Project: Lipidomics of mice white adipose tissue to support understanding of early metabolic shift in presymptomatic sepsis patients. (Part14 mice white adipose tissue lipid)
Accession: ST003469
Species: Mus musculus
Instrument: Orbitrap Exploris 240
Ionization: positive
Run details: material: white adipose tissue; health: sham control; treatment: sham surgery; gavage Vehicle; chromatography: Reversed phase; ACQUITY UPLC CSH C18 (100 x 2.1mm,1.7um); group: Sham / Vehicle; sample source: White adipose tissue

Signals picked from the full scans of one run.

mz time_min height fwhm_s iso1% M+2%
626.216 6.29 1.2e7 6 58 42
702.214 6.35 3.2e7 6 64 49
685.187 6.35 8.6e6 6 65 50
595.137 6.35 7.4e6 6 51 38
730.245 6.38 7.2e6 6 67 50
836.199 6.39 5.0e6 7 76 63
782.569 6.40 2.9e7 8 50 14
698.499 6.40 4.7e6 6 49 11
754.562 6.41 5.0e6 6 56 -
626.216 6.51 7.6e6 10 58 39
707.169 6.59 9.7e6 8 - -
744.260 6.59 9.0e6 8 64 48
723.143 6.59 8.3e6 8 66 54
702.214 6.60 1.2e8 6 67 51
730.245 6.60 2.3e7 8 65 50
595.137 6.60 2.2e7 6 53 39
667.177 6.60 1.1e7 6 63 49
685.187 6.60 5.8e6 6 65 54
708.170 6.62 6.1e6 8 - -
709.168 6.62 4.7e6 7 44 19
759.588 6.67 8.0e6 6 42 12
570.547 6.68 3.4e6 5 38 9
369.352 6.70 4.1e6 9 31 5
744.554 6.70 3.6e6 7 45 13
703.575 6.77 9.1e7 6 45 11
806.569 6.88 8.5e6 8 50 27
738.647 7.07 6.0e6 9 46 11
744.260 7.21 1.6e8 7 70 54
772.292 7.25 5.4e6 7 76 53
732.554 7.26 5.8e6 15 46 -
536.165 7.27 1.0e7 7 46 31
782.569 7.40 4.6e7 7 49 14
816.263 7.56 4.8e6 7 74 -
760.201 7.57 4.0e7 7 72 59
852.230 7.59 1.9e7 8 82 71
880.262 7.59 1.1e7 8 82 69
908.293 7.59 5.8e6 8 89 70
894.277 7.59 4.0e6 8 82 75
705.591 7.60 3.6e6 10 44 11
808.585 7.64 1.3e7 12 50 14
758.569 7.70 2.1e8 8 48 12
776.232 7.70 2.6e7 8 72 57
780.551 7.70 6.6e6 8 47 -
818.279 7.70 3.4e6 8 76 57
741.195 7.71 1.5e7 8 73 57
804.264 7.71 1.1e7 7 78 60
700.234 7.87 3.9e7 7 68 52
728.266 7.89 3.5e6 4 69 48
430.380 7.90 2.7e7 9 29 5
429.373 7.90 1.7e7 10 - -
452.363 7.92 3.8e6 9 30 6
784.585 7.94 6.5e7 12 48 13
740.522 7.96 4.4e6 8 47 13
952.301 8.09 2.9e7 10 - -
954.301 8.09 2.2e7 11 - -
984.331 8.09 7.1e6 9 42 18
925.173 8.09 3.8e6 7 - -
926.171 8.09 3.7e6 7 57 -
945.199 8.10 5.4e6 8 94 86
889.231 8.10 4.4e6 8 74 -
202.078 8.11 1.3e7 8 12 -
355.070 8.11 4.1e6 8 28 18
924.270 8.12 7.6e8 8 89 79
980.333 8.12 2.7e7 9 95 86
953.302 8.12 2.5e7 10 - -
955.300 8.12 1.4e7 10 53 22
925.149 8.12 5.0e6 8 90 52
925.392 8.12 4.7e6 8 88 48
850.251 8.13 1.0e7 8 84 69
966.317 8.13 9.5e6 9 83 77
743.174 8.13 4.3e6 8 69 50
766.538 8.20 6.6e6 10 50 14
908.293 8.22 1.1e7 9 82 70
852.230 8.23 2.1e7 8 82 69
880.262 8.23 1.3e7 8 83 68
857.185 8.23 3.4e6 8 - -
817.192 8.23 3.2e6 7 74 59
894.278 8.24 5.2e6 8 76 69
753.613 8.25 6.4e7 9 44 11
752.607 8.26 4.4e6 9 - -
716.523 8.30 8.1e6 8 41 11
766.575 8.33 4.5e6 10 48 13
776.232 8.34 3.3e6 9 73 59
748.528 8.37 9.0e6 9 48 14
700.234 8.41 3.6e6 8 67 43
606.509 8.54 1.1e7 8 43 9
611.465 8.54 5.7e6 7 40 10
627.439 8.54 4.3e6 8 40 12
742.538 8.56 9.7e6 9 47 13
772.585 8.92 5.8e6 11 48 13
632.525 9.04 3.6e7 8 42 10
637.480 9.04 1.7e7 8 42 10
653.454 9.04 1.1e7 9 42 14
660.556 9.04 8.2e6 8 46 11
674.573 9.04 4.4e6 8 47 11
724.528 9.05 1.5e7 9 44 12
731.606 9.11 6.7e6 11 47 11
750.543 9.24 3.2e6 15 49 15
734.569 9.26 3.3e7 11 44 11
682.541 9.56 3.7e6 10 50 14
847.312 9.57 3.6e6 8 - -
818.279 9.59 1.1e8 8 80 63
760.585 9.59 5.2e7 12 47 14
846.311 9.61 4.8e6 8 - -
610.184 9.63 1.3e7 8 57 37
538.519 9.79 6.8e6 9 39 8
520.509 9.79 4.7e6 9 34 7
810.601 9.87 3.9e7 10 51 15
792.554 9.87 5.8e6 10 51 -
786.601 9.88 1.8e7 12 48 13
894.187 9.91 2.8e7 9 83 76
834.220 9.91 1.7e7 8 75 64
922.218 9.91 8.6e6 8 82 73
582.509 10.02 1.4e7 9 39 9
587.465 10.02 9.1e6 9 37 9
603.439 10.02 5.0e6 10 37 12
985.237 10.23 8.2e6 11 91 56
808.582 10.26 1.9e7 9 53 -
984.236 10.26 9.0e6 10 - -
786.600 10.27 4.8e8 10 49 13
824.556 10.27 4.7e6 8 52 21
658.540 10.35 6.9e6 9 48 12
613.480 10.36 4.2e7 10 42 9
629.454 10.36 2.3e7 10 42 14
812.616 10.36 1.1e7 11 53 14
1203.971 10.36 8.7e6 8 79 33
1044.203 10.36 8.4e6 10 102 91
608.525 10.37 1.1e8 8 42 9
650.572 10.37 6.5e6 10 45 10
591.499 10.38 4.0e6 8 41 10
573.487 10.39 5.0e6 9 - -
636.556 10.40 1.3e7 9 46 -
774.253 10.48 2.2e7 9 73 59
862.251 10.49 5.9e6 10 80 63
834.220 10.52 5.4e7 10 78 68
817.193 10.52 4.9e6 9 75 68
1054.351 10.58 2.6e7 10 92 93
1026.320 10.58 2.1e7 10 100 94
202.078 10.58 1.1e7 10 10 -
1040.334 10.58 8.0e6 10 85 77
1030.318 10.58 8.0e6 8 37 -
1019.217 10.58 3.4e6 10 94 -
998.289 10.59 5.0e8 10 96 91
999.426 10.59 3.4e6 11 91 45
768.554 10.62 2.1e7 10 51 15
709.515 10.64 1.0e7 10 27 6
736.543 10.65 1.0e8 10 52 13
663.454 10.65 3.2e7 9 45 12
680.480 10.65 2.2e7 10 50 11
764.574 10.65 5.3e6 10 53 16
1398.990 10.65 3.6e6 8 117 62
701.410 10.65 3.2e6 10 50 -
722.528 10.66 1.3e7 10 54 14
685.436 10.66 4.7e6 10 60 17
744.554 10.66 3.8e6 11 50 15
708.512 10.70 2.3e7 10 - -
984.237 10.79 6.2e6 11 96 84
834.220 10.97 5.3e6 10 77 -
655.470 11.00 4.3e7 13 43 15
608.525 11.00 1.3e7 9 40 -
634.540 11.01 7.1e8 8 43 10
639.496 11.01 9.5e7 12 43 10
617.514 11.01 2.7e7 9 44 12
676.588 11.01 1.6e7 14 51 -
1256.003 11.01 1.5e7 11 90 39
599.503 11.01 1.0e7 9 39 9
337.274 11.01 1.0e7 8 21 -
202.078 11.01 6.5e6 10 - -
690.603 11.01 5.8e6 12 49 14
836.219 11.01 3.4e6 9 55 -
744.554 11.05 4.1e7 8 46 13
662.572 11.06 4.5e7 13 45 11
812.616 11.06 8.3e6 10 48 -
660.556 11.06 7.1e6 8 45 -
1045.204 11.06 3.4e6 27 - -
1044.203 11.27 3.4e6 27 - -
1046.202 11.27 3.2e6 27 - -
834.220 11.52 1.5e7 11 78 68
660.556 11.83 3.2e6 11 45 -
800.616 11.87 4.9e6 14 49 14
752.559 12.08 4.2e6 13 47 13
759.638 12.18 4.2e6 13 48 13
984.237 12.20 4.7e6 12 93 85
684.203 12.38 8.9e6 11 66 51
892.298 12.63 7.2e7 11 83 73
589.480 12.63 5.6e6 10 38 8
584.525 12.63 4.4e6 10 44 -
811.669 12.69 4.0e6 13 52 -
788.616 12.72 2.2e7 16 51 13
908.239 12.76 6.4e6 12 87 75
1040.299 12.89 4.5e6 12 95 89
984.237 13.11 1.8e7 7 90 84
676.551 13.12 5.4e6 6 49 13
686.572 13.13 3.2e6 5 58 -
639.575 13.15 9.6e6 5 19 -
610.540 13.16 6.7e8 4 41 9
615.496 13.16 1.3e8 5 42 9
631.470 13.16 3.4e7 5 42 12
313.274 13.16 2.2e7 4 21 3
337.274 13.16 1.7e7 4 24 -
593.514 13.16 1.6e7 4 41 9
652.588 13.16 1.2e7 5 48 12
575.503 13.17 4.2e7 4 38 9
1208.002 13.17 3.2e7 5 79 37
774.253 13.17 1.9e7 4 76 60
667.176 13.17 6.4e6 4 - -
757.226 13.17 5.8e6 3 76 56
668.177 13.17 4.5e6 3 - -
669.176 13.17 3.7e6 4 45 -
1072.308 13.21 9.6e8 5 102 98
1100.337 13.21 2.7e7 3 109 91
202.078 13.21 2.4e7 7 13 -
1114.350 13.21 1.4e7 4 96 89
1073.460 13.21 7.0e6 3 - -
1234.018 13.21 5.7e6 3 80 -
355.070 13.21 5.0e6 4 25 -
1073.187 13.21 4.9e6 3 - -
1073.430 13.21 4.4e6 3 - -
1075.458 13.21 4.3e6 3 - -
359.028 13.21 4.2e6 4 36 -
299.062 13.21 3.8e6 4 - -
1099.321 13.21 3.7e6 3 - -
1037.266 13.21 3.6e6 4 - -
1113.334 13.21 3.4e6 5 - -
1128.370 13.22 5.9e7 5 108 106
1073.156 13.22 7.7e6 3 80 55
1038.271 13.22 5.4e6 3 60 -
1093.236 13.22 4.5e6 5 92 75
203.086 13.22 4.3e6 8 - -
268.978 13.22 3.3e6 4 - -
1040.301 13.23 1.0e7 3 99 80
848.272 13.25 4.9e7 3 76 73
984.236 13.25 2.3e7 8 95 94
814.634 13.25 6.5e6 6 55 -
967.210 13.25 5.5e6 5 90 78
636.556 13.26 1.6e9 4 43 10
641.511 13.26 1.8e8 5 44 11
601.519 13.26 6.0e7 5 44 10
619.530 13.26 4.5e7 4 45 9
657.485 13.26 4.4e7 6 43 15
1260.034 13.26 4.0e7 5 92 40
339.289 13.26 2.4e7 4 19 -
337.274 13.26 2.2e7 4 22 -
746.570 13.26 1.8e7 4 43 12
1058.256 13.26 5.8e6 3 98 93
1194.221 13.26 3.4e6 25 107 107
664.587 13.27 4.9e7 3 40 11
662.572 13.27 2.1e7 4 42 -
692.618 13.27 4.5e6 5 51 -
678.603 13.28 1.8e7 6 53 11
702.568 13.28 3.9e6 3 49 -
1045.205 13.29 6.2e6 15 104 -
773.653 13.32 3.7e6 5 50 -
536.613 13.34 6.3e6 4 45 -
662.572 13.37 1.0e7 9 45 -
908.238 13.39 5.8e6 4 91 76
1044.204 13.40 1.1e7 5 102 93
1100.267 13.40 7.6e6 5 102 105
1134.254 13.41 7.4e6 5 103 -
1137.252 13.41 5.0e6 10 64 28
1191.317 13.41 4.1e6 7 96 73
1190.316 13.42 3.4e6 7 - -
667.527 13.45 6.1e6 9 46 -
799.669 13.45 4.8e6 5 56 15
924.270 13.46 4.9e6 4 85 78
629.512 13.47 4.7e6 4 39 8
984.237 13.51 3.4e7 4 93 86
1040.298 13.51 1.1e7 4 98 90
786.308 13.51 7.6e6 4 - -
787.309 13.51 6.2e6 3 75 28
1012.267 13.51 5.7e6 5 97 89
1026.283 13.51 4.6e6 4 89 94
924.270 13.56 2.8e7 3 88 77
952.301 13.56 3.4e6 3 81 65
624.556 13.57 6.2e6 5 44 11
629.512 13.57 4.5e6 4 43 -
966.317 13.59 2.4e8 3 91 81
1022.380 13.59 8.6e6 3 92 84
994.348 13.59 6.7e6 3 87 80
982.258 13.60 1.6e7 3 93 -
1038.321 13.60 5.1e6 3 87 -
1012.264 13.60 4.3e6 3 - -
650.572 13.61 6.6e6 4 49 -
655.527 13.61 4.0e6 4 43 -
892.298 13.61 3.4e6 3 81 61
1147.196 13.62 3.7e6 3 - -
1146.327 13.63 7.7e8 4 110 -
1202.389 13.63 6.4e7 4 119 -
1174.356 13.63 1.7e7 4 103 107
1188.367 13.63 1.2e7 4 109 -
1148.157 13.63 5.8e6 3 106 -
1147.158 13.63 5.3e6 3 104 -
1169.253 13.63 5.2e6 3 69 39
1148.191 13.63 5.1e6 3 - -
203.086 13.63 4.5e6 4 - -
1167.255 13.63 4.0e6 5 108 -
1187.353 13.63 3.8e6 5 - -
1148.460 13.63 3.7e6 3 - -
813.684 13.64 8.6e7 5 52 13
202.078 13.64 1.9e7 4 11 -
835.666 13.65 1.0e7 3 51 12
652.551 13.65 6.1e6 4 39 -
787.669 13.66 7.7e7 5 51 14
924.270 13.66 1.1e7 3 75 70
809.651 13.66 8.1e6 4 52 18
758.222 13.67 1.8e7 4 75 59
591.496 13.69 3.2e7 3 39 8
586.541 13.69 1.8e7 3 35 9
1160.002 13.69 1.5e7 3 80 32
1134.255 13.69 9.8e6 5 95 96
607.470 13.69 9.0e6 3 39 12
1191.311 13.69 6.6e6 5 94 67
1190.312 13.69 5.5e6 4 - -
678.567 13.70 1.5e7 5 47 12
551.503 13.70 1.1e7 4 39 8
683.523 13.70 3.8e6 4 50 10
742.281 13.71 4.6e6 3 72 50
1186.018 13.72 8.7e6 3 77 33
633.486 13.74 2.2e7 4 42 12
654.603 13.74 7.8e6 5 43 8
612.556 13.75 2.2e8 4 42 9
617.512 13.75 7.1e7 5 42 9
1212.034 13.75 3.5e7 3 83 37
577.519 13.75 3.4e7 4 36 7
595.530 13.75 1.3e7 3 40 9
313.274 13.75 9.7e6 3 16 -
704.583 13.76 4.2e7 4 49 15
922.291 13.76 3.6e7 4 93 -
662.572 13.76 1.8e7 4 46 -
1296.143 13.76 5.2e6 3 114 -
667.528 13.76 4.8e6 3 44 -
1352.206 13.76 4.3e6 4 134 -
732.614 13.76 3.9e6 3 48 -
746.630 13.76 3.5e6 3 44 12
1238.049 13.77 1.5e7 3 85 38
760.645 13.77 8.2e6 3 53 14
709.540 13.77 4.8e6 4 47 10
663.454 13.78 5.8e6 18 - -
981.334 13.78 4.9e6 4 79 51
980.333 13.78 4.9e6 4 - -
680.481 13.78 4.1e6 17 - -
925.271 13.79 3.2e7 3 89 46
1240.174 13.79 8.9e6 8 - -
688.611 13.79 4.2e6 4 42 22
693.565 13.79 3.8e6 4 49 -
638.572 13.80 3.8e8 4 44 10
643.527 13.80 8.0e7 5 41 10
603.534 13.80 2.8e7 4 42 11
1264.065 13.80 2.7e7 4 92 41
659.501 13.80 2.6e7 5 45 16
339.289 13.80 1.7e7 6 27 3
666.603 13.80 1.7e7 4 45 -
621.545 13.80 1.2e7 4 40 11
680.619 13.80 1.2e7 5 46 11
664.585 13.80 5.5e6 5 - -
694.635 13.80 3.2e6 4 53 16
1236.177 13.86 1.4e7 8 114 -
1176.210 13.86 1.2e7 6 115 -
1292.239 13.86 1.1e7 5 113 -
1232.273 13.87 7.8e6 6 117 -
1074.288 13.87 6.4e6 3 102 -
1241.175 13.87 4.5e6 8 - -
1077.286 13.87 4.4e6 3 - -
1290.080 13.89 5.7e6 3 92 45
664.588 13.90 7.5e7 3 44 -
669.543 13.90 2.7e7 4 47 12
1026.193 13.90 1.9e7 3 103 96
685.517 13.90 9.3e6 4 45 15
706.635 13.90 5.9e6 3 44 11
692.619 13.90 5.3e6 4 47 -
646.613 13.92 5.7e6 4 48 -
1276.408 13.95 5.2e7 3 126 -
736.543 13.95 1.9e7 58 - -
1248.375 13.95 1.3e7 3 121 -
1262.385 13.95 1.1e7 3 96 -
1075.288 13.95 6.9e6 5 94 65
1132.348 13.95 5.8e6 4 59 31
1130.349 13.95 4.7e6 4 103 -
1221.162 13.95 4.2e6 3 102 -
1221.199 13.95 3.7e6 3 124 -
1261.372 13.95 3.3e6 4 - -
1220.346 13.96 5.5e8 3 119 -
202.078 13.96 1.4e7 4 10 -
1222.197 13.96 3.7e6 4 117 -
1241.274 13.96 3.3e6 3 118 -
1190.315 13.97 5.7e6 5 95 96
1135.254 13.97 4.8e6 5 - -
801.684 13.98 3.3e7 5 47 15
1040.336 13.99 1.8e8 3 100 93
737.546 13.99 9.9e6 59 30 -
1096.399 13.99 8.2e6 3 108 -
1237.177 13.99 5.4e6 4 100 68
1294.237 13.99 5.4e6 3 - -
1236.176 13.99 4.1e6 4 - -
1326.227 13.99 4.0e6 10 129 -
1068.366 13.99 3.8e6 3 104 96
1057.277 14.01 1.0e7 3 94 65
1056.276 14.01 9.3e6 4 - -
564.644 14.01 3.5e6 3 38 10
860.326 14.02 8.0e6 3 - -
